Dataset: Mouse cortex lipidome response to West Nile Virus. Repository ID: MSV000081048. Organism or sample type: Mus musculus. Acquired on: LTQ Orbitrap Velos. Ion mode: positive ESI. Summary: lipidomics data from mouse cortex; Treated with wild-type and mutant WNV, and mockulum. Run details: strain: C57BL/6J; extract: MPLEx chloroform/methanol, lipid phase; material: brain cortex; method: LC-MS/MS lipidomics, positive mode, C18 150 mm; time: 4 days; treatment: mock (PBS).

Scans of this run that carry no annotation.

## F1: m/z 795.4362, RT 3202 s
strong (>30%): 183.9536 184.8909 615.6787 654.6791 736.5452 750.4655
medium (5-30%): 185.9019 186.9428 605.8342 612.5777 614.7155 632.8070 633.6998 697.5004 735.6168
weak (<5%): 658.6250 777.7157

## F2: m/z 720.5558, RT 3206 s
strong (>30%): 184.0093 579.5909
medium (5-30%): 185.0021 186.0482 313.3195 363.4118 523.6027 541.4723
weak (<5%): 285.3154

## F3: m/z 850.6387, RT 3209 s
strong (>30%): 184.0598 547.5028 586.6318 655.1905 667.5658 790.6353 832.6858
medium (5-30%): 635.3830 729.4639 752.8638

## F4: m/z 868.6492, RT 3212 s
strong (>30%): 727.6064 809.6715 868.6473
medium (5-30%): 483.4613 528.3426 584.2738 602.2770 654.6522 683.7677 685.5907 725.6335 726.7017 738.6576 782.6438 787.4014 812.6842 850.8103 851.7645

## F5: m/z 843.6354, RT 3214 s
strong (>30%): 656.6245 658.6680 702.6045
medium (5-30%): 657.7611 785.6470
weak (<5%): 689.6973

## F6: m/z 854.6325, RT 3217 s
strong (>30%): 184.1045 482.2492 627.5449 678.4319 731.5907 756.6188 773.6418 795.5298 822.4089 836.0322 836.7035
medium (5-30%): 341.2916 526.2928 547.4803 562.3221 577.3897 589.3766 669.9698

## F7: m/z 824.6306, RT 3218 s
strong (>30%): 726.7214 727.6996 766.6696 806.9723
medium (5-30%): 184.0843 242.1235 440.3429 443.4691 636.9148 755.2732
weak (<5%): 488.2226

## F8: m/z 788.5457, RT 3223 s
strong (>30%): 647.5078 729.5090 745.4877
medium (5-30%): 522.3053 651.6829 665.6871 690.3843 770.6926
weak (<5%): 183.8879 648.1229

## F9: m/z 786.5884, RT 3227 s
strong (>30%): 184.1063 185.0171 503.1217
medium (5-30%): 530.3088 534.3583 547.5341 601.6151 645.6919 688.8291 730.5780 743.7976 752.9603 754.6604
weak (<5%): 504.1304 726.4795

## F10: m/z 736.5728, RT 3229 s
strong (>30%): 184.0178
medium (5-30%): 185.0067 185.9760

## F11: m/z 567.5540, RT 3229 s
strong (>30%): 339.3568 509.5631 549.5870
medium (5-30%): 257.2219 283.3050 285.3047 313.2666 375.3550 481.4636 550.4541 559.0105
weak (<5%): 298.3232 341.0398

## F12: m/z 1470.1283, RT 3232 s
strong (>30%): 734.7122 735.6190
medium (5-30%): 736.5844 748.6434 749.6230 918.6536
weak (<5%): 750.6904 917.6681

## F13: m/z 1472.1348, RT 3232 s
strong (>30%): 184.0731
medium (5-30%): 185.0767 186.0774
weak (<5%): 124.9996

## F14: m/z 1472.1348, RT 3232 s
strong (>30%): 735.5812 736.6934 737.6596 1422.2676
medium (5-30%): 738.7451 750.6851 862.4449 921.0470 921.6619 1413.4843
weak (<5%): 734.8436

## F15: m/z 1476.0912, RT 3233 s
strong (>30%): 734.6274 742.7237
medium (5-30%): 736.6686 737.7347 738.7385 739.7375 740.8386 742.0474 748.6492 756.6857 917.8865 1417.2129
weak (<5%): 925.7380

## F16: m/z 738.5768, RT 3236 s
strong (>30%): 184.0729 185.0765 186.0772
medium (5-30%): 187.0806

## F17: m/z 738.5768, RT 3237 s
strong (>30%): 183.9951 185.0125 186.0397
medium (5-30%): 187.0164

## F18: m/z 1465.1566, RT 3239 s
strong (>30%): 731.8835 734.6591 917.7030
medium (5-30%): 731.1097
weak (<5%): 915.0510

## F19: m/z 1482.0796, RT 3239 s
strong (>30%): 734.5674 1113.9442
medium (5-30%): 735.7269 736.4934 745.7051 746.6578 747.7505 748.6423 749.6163 931.7552
weak (<5%): 1469.0914

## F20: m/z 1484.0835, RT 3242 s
strong (>30%): 734.6530 735.6000 736.5660
medium (5-30%): 750.5975
weak (<5%): 753.5879

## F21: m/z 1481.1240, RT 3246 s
strong (>30%): 731.8960 746.5763 1113.5687
medium (5-30%): 732.7058 733.7871 734.7924 735.7958 745.6353 860.4967 1112.4020 1469.2532
weak (<5%): 747.6413

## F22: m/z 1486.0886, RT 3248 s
strong (>30%): 694.4215 735.7108 736.5812 737.6448 753.6765 754.6678
medium (5-30%): 570.5867 571.5370 696.6135 731.6904 734.6351 738.6838 740.1051 750.1147 755.6051 756.6700 1120.2571 1466.4171

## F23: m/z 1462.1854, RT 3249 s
strong (>30%): 731.7615 914.8956
medium (5-30%): 732.7346

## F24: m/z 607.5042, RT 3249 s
strong (>30%): 279.2486
medium (5-30%): 161.0943 186.9981 197.0029 265.3245 267.2710 351.2988
weak (<5%): 149.1220 163.1407 235.1924 309.3001 353.3104

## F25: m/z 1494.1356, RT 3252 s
strong (>30%): 734.5975 760.6235 944.6708
medium (5-30%): 731.6221 732.7120 733.8113 748.7579 761.6722 762.5979 774.7032 943.7074 945.6556
weak (<5%): 759.6165 917.6134 1435.0829

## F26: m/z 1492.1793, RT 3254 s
strong (>30%): 731.6851 732.6494 760.6104 761.6588 943.7716 944.7401
medium (5-30%): 745.7168 774.7432 775.7020 1433.0619
weak (<5%): 757.6807 863.6868

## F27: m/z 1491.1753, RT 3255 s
strong (>30%): 731.7047 760.6217 943.6545
medium (5-30%): 756.6166 757.5425 774.6381
weak (<5%): 748.5480

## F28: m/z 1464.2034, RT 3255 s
strong (>30%): 731.5616 732.7756 733.7452 914.8307 915.8429 916.6844
medium (5-30%): 718.7043 734.7098 746.7369 834.6567 917.8658

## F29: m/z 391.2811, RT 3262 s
strong (>30%): 293.2791
medium (5-30%): 292.3153
weak (<5%): 181.1772

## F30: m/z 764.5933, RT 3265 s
strong (>30%): 184.0730 185.0766 186.0773
medium (5-30%): 187.0807

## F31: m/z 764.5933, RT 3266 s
strong (>30%): 183.9640 185.0613 186.0753
medium (5-30%): 187.0478 525.5181
weak (<5%): 721.7258

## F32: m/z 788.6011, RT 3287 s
strong (>30%): 183.9877
medium (5-30%): 185.0245 185.9438
weak (<5%): 506.4789

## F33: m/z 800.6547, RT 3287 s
strong (>30%): 184.0730 198.0885
medium (5-30%): 142.9859 185.0759 186.0775 220.9457 422.9913 464.4202 543.0345 575.3476 777.6185

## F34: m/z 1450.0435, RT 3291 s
strong (>30%): 724.5912 725.6382 726.5820
medium (5-30%): 361.2580 364.2205 365.3575 584.5306 707.4950 708.7954 947.9073 948.8052 1086.8090
weak (<5%): 362.2723 583.6861

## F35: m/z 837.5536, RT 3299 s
strong (>30%): 184.0730
medium (5-30%): 124.9997 185.0766 186.0773

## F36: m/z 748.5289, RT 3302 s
strong (>30%): 184.0573 625.6614 704.5717
medium (5-30%): 364.3099 386.2838 482.3251 487.3186 578.4889 579.6559 606.6276 607.5570 624.9449 703.5659 705.6631
weak (<5%): 284.1771 355.4382 551.8720

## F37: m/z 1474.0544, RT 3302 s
strong (>30%): 724.5768 750.6147 972.9025
medium (5-30%): 361.1972 364.2474 583.6134 609.6003 732.7289 974.2062
weak (<5%): 390.2103 714.8647

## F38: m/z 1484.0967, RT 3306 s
strong (>30%): 693.4982 734.6345 735.6550 748.6678 749.6368 760.7258 762.8209 1270.9176
medium (5-30%): 551.5248 694.5751 697.5786 733.5831 763.7941 764.7485 792.6135 1110.9508 1226.8441 1441.3813

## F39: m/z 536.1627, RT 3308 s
strong (>30%): 149.0447 281.0507 299.0612 415.0359
medium (5-30%): 167.0552 221.0840 223.0632 239.0945 341.0173 344.9759 359.0280
weak (<5%): 326.9649

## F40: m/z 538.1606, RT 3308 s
strong (>30%): 149.0445 281.0504 283.0478 299.0609 300.0616 301.0581 346.9732 417.0337
medium (5-30%): 150.0432 151.0412 167.0550 221.0841 223.0645 282.0508 343.0148 344.9754 345.9759 361.0251

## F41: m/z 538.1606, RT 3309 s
strong (>30%): 505.1319 521.1624
medium (5-30%): 281.0850 283.0139

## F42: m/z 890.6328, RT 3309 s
strong (>30%): 705.6052 808.6437
medium (5-30%): 292.1584 603.6311 651.6517 749.6198 816.2834 847.5939

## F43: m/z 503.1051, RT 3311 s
strong (>30%): 149.0446 281.0505 299.0611 344.9757 415.0357
medium (5-30%): 167.0551 221.0838 239.0941 326.9648 341.0168 359.0276
weak (<5%): 147.0654

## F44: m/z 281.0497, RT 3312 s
strong (>30%): 281.0506
medium (5-30%): 265.0192
weak (<5%): 266.9983

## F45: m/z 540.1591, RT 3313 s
strong (>30%): 149.0445 151.0412 283.0477 299.0606 300.0615 301.0581 302.0591 303.0557 419.0318
medium (5-30%): 150.0432 281.0504 282.0511 284.0481 285.0449 346.9727 348.9704 417.0339 418.0338

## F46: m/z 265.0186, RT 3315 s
strong (>30%): 265.0194
weak (<5%): 95.0854 97.1011 222.9768 247.2424 248.9879 249.9952 254.9630

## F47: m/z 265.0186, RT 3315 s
strong (>30%): 247.1336
medium (5-30%): 135.1467 137.0996 149.0201 155.1886 169.1012 219.0021 221.0000
weak (<5%): 111.0766

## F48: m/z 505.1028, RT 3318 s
strong (>30%): 149.0444 299.0606 301.0586 346.9736
medium (5-30%): 150.0430 151.0410 167.0549 169.0516 221.0833 223.0806 281.0502 282.0502 283.0475 300.0606 328.9616 344.9756 345.9748 361.0235

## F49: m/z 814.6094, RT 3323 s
strong (>30%): 184.0730 185.0766 186.0773
medium (5-30%): 187.0808

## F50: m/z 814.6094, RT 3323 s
strong (>30%): 184.0554 184.9947 186.0681
medium (5-30%): 527.6035 629.6376 673.6466 771.6515
weak (<5%): 187.1181

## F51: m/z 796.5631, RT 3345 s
strong (>30%): 653.6942 655.5789
medium (5-30%): 652.6057 654.5294
weak (<5%): 627.6980

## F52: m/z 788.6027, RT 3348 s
strong (>30%): 184.0270 184.9410
medium (5-30%): 186.0759 367.1003 579.5468 651.5823 690.8621 732.4429

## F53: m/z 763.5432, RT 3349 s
strong (>30%): 184.0728
medium (5-30%): 185.0765 186.0775 385.2735 386.2754
weak (<5%): 280.2976 378.2758 379.2798

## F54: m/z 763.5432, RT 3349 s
strong (>30%): 184.0863 378.2307 379.2077
medium (5-30%): 185.0508 186.0569 280.2523 308.1740 340.1623 341.0608 386.2145 507.5672 525.1838 538.2321 745.7421
weak (<5%): 354.2473

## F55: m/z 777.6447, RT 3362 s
strong (>30%): 183.9338 616.6354 637.6818
medium (5-30%): 184.9892 364.2089 366.3293 373.2867 413.3587 454.3658 598.5787 665.6801 680.6115 726.5415 750.8889 760.7826
weak (<5%): 417.4396 636.6931 676.8042

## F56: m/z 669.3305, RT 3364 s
strong (>30%): 295.2401 652.2024
medium (5-30%): 277.2110 339.9729

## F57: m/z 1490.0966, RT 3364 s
strong (>30%): 603.5728 604.5608 605.5715 744.6263 745.5928 746.5459

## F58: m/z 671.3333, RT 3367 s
strong (>30%): 295.2359 296.2737 654.3201
medium (5-30%): 277.2787 297.2646 339.9718 341.0052 341.9589 653.5734

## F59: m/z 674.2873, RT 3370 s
strong (>30%): 674.2874
medium (5-30%): 185.0726
weak (<5%): 108.8642 130.1752 131.0846 166.9987 208.8357 215.2279 222.7706 223.2739 231.7598 234.9566 236.2122 254.1964 278.8713 427.8783 490.6581 604.5284

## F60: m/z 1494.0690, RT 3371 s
strong (>30%): 720.6315 774.6118
medium (5-30%): 627.5704 718.5543 719.6011 734.5807 768.5823 775.6150 788.6476 957.6582 1435.2589
weak (<5%): 776.6747

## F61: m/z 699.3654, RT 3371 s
strong (>30%): 616.4658 681.7339
medium (5-30%): 220.9843 223.1529 257.1029 313.3732 369.1047 370.0771 411.2325 435.2278 459.3749 492.6807 526.4525 527.6041 622.5977 635.7139 664.6049 682.6976

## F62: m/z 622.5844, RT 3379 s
strong (>30%): 184.1343 263.2794 340.0854 434.4916 566.3674
medium (5-30%): 145.9972 163.1248 281.0854 322.1397 433.2951 569.5038 604.3196

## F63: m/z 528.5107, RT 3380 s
strong (>30%): 262.3485
medium (5-30%): 219.2409 284.1754

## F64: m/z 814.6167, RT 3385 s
strong (>30%): 184.0226
medium (5-30%): 185.1029 186.0944 673.6201 771.5823

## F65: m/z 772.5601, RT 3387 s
strong (>30%): 629.5330 631.6690
medium (5-30%): 630.7270 674.5792 689.4403 713.6580 729.5221
weak (<5%): 184.0881

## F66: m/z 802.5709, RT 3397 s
strong (>30%): 390.2841 413.2825
medium (5-30%): 184.0166 185.0611 292.2737 442.3650 678.6692 784.7562 786.4440

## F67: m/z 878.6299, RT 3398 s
strong (>30%): 467.3749 820.6866 835.3077
medium (5-30%): 184.1339 252.0755 383.2838 515.2648 735.3097 775.5098 860.4375

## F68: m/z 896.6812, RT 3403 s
strong (>30%): 588.4367 606.5026 612.3508 627.5637 649.6837 711.5275 755.6119 769.6046 798.6267 809.5981 826.8260 827.5948 836.7316 837.7100 878.6086
medium (5-30%): 605.5200 810.4657 841.5093

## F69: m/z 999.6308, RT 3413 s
strong (>30%): 329.9901 373.0436 956.6108
medium (5-30%): 232.1030 627.6489

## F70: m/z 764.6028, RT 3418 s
strong (>30%): 183.9939 184.9728
medium (5-30%): 185.9882

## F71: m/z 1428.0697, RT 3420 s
strong (>30%): 752.6208
medium (5-30%): 364.1980 389.3331 611.7295 658.6239 676.5707 734.6608 898.8944 974.8860

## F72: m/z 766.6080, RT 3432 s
strong (>30%): 184.0729 185.0766 186.0773
medium (5-30%): 187.0807

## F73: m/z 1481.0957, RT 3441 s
strong (>30%): 776.6761 777.7478 778.7534 779.5785
medium (5-30%): 390.3462 392.4366 393.3077 415.4749 462.4149 629.4225 637.6305 638.7858 716.6159 718.7012 732.6268 762.8884 875.6331 956.1157

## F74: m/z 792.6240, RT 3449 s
strong (>30%): 184.0729 185.0766 186.0773
medium (5-30%): 124.9996 187.0807
